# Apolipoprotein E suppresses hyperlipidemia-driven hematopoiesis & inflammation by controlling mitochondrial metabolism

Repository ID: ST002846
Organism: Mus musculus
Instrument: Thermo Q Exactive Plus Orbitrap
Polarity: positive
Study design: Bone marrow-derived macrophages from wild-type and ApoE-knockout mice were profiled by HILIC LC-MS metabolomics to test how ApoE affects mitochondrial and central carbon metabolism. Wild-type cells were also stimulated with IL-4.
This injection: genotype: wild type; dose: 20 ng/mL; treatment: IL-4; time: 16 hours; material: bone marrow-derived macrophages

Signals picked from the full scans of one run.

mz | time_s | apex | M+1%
532.9950 | 683 | 1.7e5 | -
241.0794 | 683 | 1.6e5 | -
330.0977 | 683 | 1.5e5 | -
263.0615 | 683 | 1.4e5 | -
177.9199 | 683 | 1.2e5 | -
175.0714 | 683 | 1.2e5 | -
195.9808 | 683 | 1.1e5 | -
80.9930 | 683 | 9.2e4 | -
280.0920 | 685 | 1.3e6 | -
362.0950 | 685 | 4.9e5 | -
349.0018 | 685 | 1.9e5 | -
434.9504 | 685 | 1.6e5 | -
392.9654 | 685 | 1.2e5 | -
271.9676 | 685 | 9.0e4 | -
235.9673 | 686 | 6.2e5 | -
257.9491 | 686 | 5.1e5 | -
250.0476 | 686 | 3.6e5 | -
417.1173 | 686 | 2.3e5 | -
296.0652 | 686 | 1.8e5 | -
387.1256 | 686 | 1.8e5 | -
294.0115 | 686 | 1.3e5 | -
444.0979 | 686 | 8.4e4 | -
378.0741 | 686 | 7.6e4 | -
365.9754 | 686 | 7.3e4 | -
162.1125 | 686 | 7.2e4 | -
252.1079 | 688 | 1.3e6 | 7
400.0975 | 688 | 4.0e5 | -
274.0689 | 688 | 2.9e5 | -
296.0724 | 688 | 2.1e5 | -
154.0586 | 688 | 1.7e5 | -
296.0507 | 688 | 1.7e5 | -
422.0796 | 688 | 1.6e5 | -
439.0991 | 688 | 1.5e5 | -
268.9789 | 688 | 1.4e5 | -
318.0325 | 688 | 1.4e5 | -
582.2720 | 688 | 1.1e5 | -
140.0682 | 688 | 1.0e5 | -
332.0950 | 690 | 1.3e6 | 11
162.0761 | 690 | 1.0e6 | -
354.0768 | 690 | 8.7e5 | -
359.1242 | 690 | 8.1e5 | 15
378.1156 | 690 | 5.1e5 | -
206.0400 | 690 | 4.8e5 | -
274.0898 | 690 | 4.0e5 | -
376.0586 | 690 | 2.8e5 | -
430.1614 | 690 | 2.5e5 | -
191.0400 | 690 | 2.3e5 | -
375.0981 | 690 | 2.2e5 | -
334.1372 | 690 | 1.8e5 | -
222.0737 | 690 | 1.7e5 | -
336.1527 | 690 | 1.6e5 | -
572.9656 | 690 | 1.5e5 | -
144.0655 | 690 | 1.5e5 | -
292.1024 | 690 | 1.5e5 | -
234.0974 | 690 | 1.4e5 | -
302.1029 | 690 | 1.3e5 | -
446.1349 | 690 | 1.2e5 | -
469.1278 | 690 | 9.6e4 | -
246.0324 | 690 | 7.2e4 | -
352.1264 | 690 | 7.2e4 | -
266.1241 | 691 | 1.9e5 | -
458.0620 | 691 | 1.2e5 | -
310.0875 | 691 | 1.1e5 | -
121.9697 | 691 | 9.7e4 | -
187.0122 | 691 | 9.5e4 | -
268.1885 | 691 | 8.4e4 | -
293.9629 | 691 | 8.3e4 | -
310.0252 | 691 | 8.0e4 | -
702.9722 | 691 | 7.2e4 | -
180.0633 | 691 | 7.0e4 | -
227.9911 | 691 | 6.7e4 | -
80.9479 | 693 | 1.3e6 | -
265.1161 | 693 | 1.1e6 | -
281.0896 | 693 | 5.6e5 | 15
386.1237 | 693 | 4.1e5 | -
298.1009 | 693 | 2.9e5 | -
104.1071 | 693 | 2.7e5 | -
203.9728 | 693 | 2.6e5 | -
320.0823 | 693 | 2.1e5 | -
260.9280 | 693 | 2.0e5 | -
508.9904 | 693 | 1.8e5 | -
220.0815 | 693 | 1.7e5 | -
343.1608 | 693 | 1.6e5 | -
457.1611 | 693 | 1.4e5 | -
209.0033 | 693 | 1.3e5 | -
342.0643 | 693 | 1.3e5 | -
411.0098 | 693 | 1.2e5 | -
288.1052 | 693 | 1.1e5 | -
184.0946 | 693 | 1.0e5 | -
104.0084 | 693 | 9.4e4 | -
493.0127 | 693 | 9.3e4 | -
382.9491 | 693 | 9.0e4 | -
424.9337 | 693 | 8.4e4 | -
287.0088 | 693 | 7.3e4 | -
216.0631 | 693 | 7.2e4 | -
286.9517 | 693 | 6.7e4 | -
425.1359 | 693 | 6.7e4 | -
276.1190 | 695 | 4.4e5 | -
194.0787 | 695 | 3.5e5 | -
329.0068 | 695 | 3.0e5 | -
242.9618 | 695 | 2.4e5 | -
300.9462 | 695 | 2.4e5 | -
308.9333 | 695 | 1.9e5 | -
105.0317 | 695 | 1.6e5 | -
146.0140 | 695 | 1.5e5 | -
202.9436 | 695 | 1.5e5 | -
278.0998 | 695 | 1.0e5 | -
249.0015 | 695 | 9.5e4 | -
342.9306 | 695 | 9.4e4 | -
151.0842 | 695 | 9.1e4 | -
250.1779 | 695 | 9.0e4 | -
262.9255 | 695 | 8.9e4 | -
215.1003 | 695 | 8.3e4 | -
105.0471 | 695 | 7.8e4 | -
248.0052 | 695 | 7.5e4 | -
300.9693 | 696 | 1.6e5 | -
220.9096 | 696 | 7.7e4 | -
210.0527 | 696 | 7.6e4 | -
262.9817 | 698 | 6.8e5 | -
62.9820 | 698 | 4.2e5 | -
527.1584 | 698 | 1.3e5 | -
268.9154 | 698 | 1.2e5 | -
180.9873 | 698 | 1.1e5 | -
370.9949 | 698 | 9.0e4 | -
271.0900 | 700 | 1.6e6 | 10
293.0719 | 700 | 1.4e6 | 12
315.0537 | 700 | 8.2e5 | -
247.0040 | 700 | 5.2e5 | -
397.0567 | 700 | 3.0e5 | -
479.0598 | 700 | 1.3e5 | -
105.0049 | 700 | 1.2e5 | -
309.0456 | 700 | 1.1e5 | -
64.0219 | 700 | 1.0e5 | -
331.0275 | 700 | 9.4e4 | -
199.0012 | 700 | 8.7e4 | -
63.9972 | 700 | 8.7e4 | -
186.9594 | 700 | 8.0e4 | -
452.9979 | 700 | 7.1e4 | -
348.0701 | 701 | 1.5e6 | 16
260.0531 | 701 | 8.4e5 | -
370.0520 | 701 | 6.7e5 | 15
344.9843 | 701 | 5.8e5 | -
282.0350 | 701 | 4.7e5 | -
392.0339 | 701 | 3.8e5 | -
304.0169 | 701 | 3.3e5 | -
122.9644 | 701 | 3.1e5 | -
106.9716 | 701 | 3.1e5 | -
218.9432 | 701 | 3.0e5 | -
426.9873 | 701 | 2.7e5 | -
325.9987 | 701 | 1.9e5 | -
474.0368 | 701 | 1.1e5 | -
147.9981 | 701 | 1.0e5 | -
304.0079 | 701 | 9.8e4 | -
266.1190 | 701 | 9.7e4 | -
390.9364 | 701 | 8.1e4 | -
360.9580 | 701 | 7.4e4 | -
250.9492 | 701 | 6.9e4 | -
287.0638 | 701 | 6.5e4 | -
323.1447 | 703 | 4.4e5 | 16
345.1265 | 703 | 2.7e5 | -
288.9919 | 703 | 1.4e5 | -
367.1084 | 703 | 1.0e5 | -
367.0464 | 703 | 9.1e4 | -
263.0615 | 705 | 5.4e5 | -
285.0433 | 705 | 3.3e5 | -
269.0137 | 705 | 1.7e5 | -
241.0795 | 706 | 1.3e6 | 8
306.1294 | 706 | 1.1e6 | 14
328.1113 | 706 | 5.2e5 | 16
144.9275 | 706 | 4.7e5 | -
350.0932 | 706 | 2.7e5 | -
180.9784 | 706 | 1.5e5 | -
105.0323 | 706 | 1.4e5 | -
372.0752 | 706 | 1.3e5 | -
146.0253 | 706 | 1.0e5 | -
199.9989 | 706 | 6.9e4 | -
227.1139 | 708 | 1.1e6 | 11
249.0960 | 708 | 3.2e5 | -
194.9875 | 708 | 2.0e5 | -
271.0780 | 708 | 1.4e5 | -
216.9696 | 708 | 1.4e5 | -
126.0220 | 708 | 1.3e5 | -
178.9250 | 708 | 8.2e4 | -
412.1134 | 708 | 6.6e4 | -
238.0922 | 710 | 2.2e5 | -
298.9724 | 710 | 1.2e5 | -
186.0764 | 710 | 1.1e5 | -
402.9573 | 710 | 8.5e4 | -
84.0572 | 710 | 7.0e4 | -
282.0560 | 710 | 6.9e4 | -
156.9485 | 711 | 1.0e6 | -
353.0929 | 711 | 7.3e5 | 15
473.1197 | 711 | 6.1e5 | 16
238.9668 | 711 | 4.7e5 | -
442.1468 | 711 | 3.4e5 | -
238.9516 | 711 | 3.2e5 | -
175.9931 | 711 | 3.2e5 | -
204.0867 | 711 | 2.3e5 | -
495.1019 | 711 | 1.8e5 | -
172.9225 | 711 | 1.7e5 | -
